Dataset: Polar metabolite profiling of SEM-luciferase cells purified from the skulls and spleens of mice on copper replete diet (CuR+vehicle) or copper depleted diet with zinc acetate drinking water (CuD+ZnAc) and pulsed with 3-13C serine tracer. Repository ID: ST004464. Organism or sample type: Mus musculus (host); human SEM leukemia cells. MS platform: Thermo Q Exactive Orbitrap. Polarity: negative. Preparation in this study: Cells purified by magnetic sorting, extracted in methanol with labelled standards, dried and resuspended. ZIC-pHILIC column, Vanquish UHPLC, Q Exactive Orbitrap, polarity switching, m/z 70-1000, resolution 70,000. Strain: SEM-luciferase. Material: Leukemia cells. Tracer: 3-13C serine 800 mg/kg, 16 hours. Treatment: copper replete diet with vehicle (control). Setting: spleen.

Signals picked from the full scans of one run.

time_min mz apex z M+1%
8.03 389.034 1.2e6 - -
8.03 102.020 1.2e6 - -
8.03 347.044 1.1e6 - -
8.03 336.328 1.0e6 - -
8.03 392.037 8.9e5 - -
8.05 662.105 1.8e6 - -
8.05 369.057 1.6e6 - -
8.07 189.004 1.8e6 - -
8.07 95.980 7.4e5 - -
8.08 839.142 1.8e6 - -
8.10 607.940 3.3e6 - -
8.10 499.052 2.6e6 - -
8.10 125.007 2.2e6 - -
8.10 259.985 2.1e6 - -
8.10 350.976 1.9e6 - -
8.10 381.111 1.8e6 - -
8.12 86.001 2.7e6 - -
8.12 365.037 2.3e6 - -
8.12 787.120 1.8e6 - -
8.14 79.957 1.1e6 - -
8.16 390.037 2.4e6 - -
8.24 375.003 3.2e6 - -
8.24 91.716 2.1e6 - -
8.26 406.009 2.2e6 - -
8.29 176.036 3.3e6 - -
8.31 515.232 1.5e6 - -
8.37 91.717 1.9e6 - -
8.41 83.014 3.0e6 - -
8.41 73.030 2.1e6 - -
8.45 175.060 2.7e6 - -
8.45 393.014 2.2e6 - -
8.49 212.999 2.5e6 - -
8.49 131.046 1.7e6 - -
8.50 501.217 2.7e6 - -
8.52 549.058 3.3e6 - -
8.52 487.202 2.0e6 - -
8.52 245.031 1.4e6 - -
8.54 175.050 3.1e6 - -
8.54 361.048 1.3e6 - -
8.54 139.004 1.1e6 - -
8.56 146.018 1.3e6 - -
8.58 389.014 2.9e6 - -
8.58 409.100 1.6e6 - -
8.62 665.119 1.7e6 - -
8.62 287.041 1.2e6 - -
8.64 157.022 1.9e6 - -
8.64 247.046 1.8e6 - -
8.64 344.049 1.3e6 - -
8.64 147.043 1.1e6 - -
8.64 98.967 1.1e6 - -
8.64 210.983 9.7e5 - -
8.66 321.047 3.0e6 - -
8.66 489.086 2.9e6 - -
8.66 152.060 2.8e6 - -
8.66 353.010 1.8e6 - -
8.66 505.064 1.3e6 - -
8.66 349.042 1.2e6 - -
8.66 732.141 1.1e6 - -
8.68 278.060 1.6e6 - -
8.68 154.014 1.4e6 - -
8.68 291.084 1.4e6 - -
8.68 306.008 1.3e6 - -
8.68 460.107 1.2e6 - -
8.68 123.902 8.4e5 - -
8.68 116.983 8.2e5 - -
8.70 305.052 3.2e6 - -
8.70 74.025 3.1e6 - -
8.70 146.040 2.0e6 - -
8.70 329.031 1.7e6 - -
8.70 461.076 1.4e6 - -
8.70 72.993 1.4e6 - -
8.70 329.113 8.5e5 - -
8.70 505.145 7.4e5 - -
8.71 258.985 1.6e6 - -
8.71 185.987 1.3e6 - -
8.71 350.976 1.2e6 - -
8.71 177.040 8.9e5 - -
8.71 408.061 6.1e5 - -
8.71 108.043 5.6e5 - -
8.73 168.028 2.3e6 - -
8.73 175.000 1.6e6 - -
8.73 262.018 1.5e6 - -
8.73 88.004 1.1e6 - -
8.73 315.082 1.0e6 - -
8.73 259.046 6.6e5 - -
8.75 323.063 3.0e6 - -
8.75 265.057 1.7e6 - -
8.75 229.959 1.1e6 - -
8.75 293.052 9.9e5 - -
8.75 327.034 9.7e5 - -
8.75 249.062 9.5e5 - -
8.75 242.176 8.4e5 - -
8.75 394.065 6.4e5 - -
8.75 308.982 6.2e5 - -
8.75 124.988 5.3e5 - -
8.75 372.032 5.1e5 - -
8.77 104.035 3.3e6 - -
8.77 168.043 1.6e6 - -
8.77 412.064 1.6e6 - -
8.77 550.118 9.9e5 - -
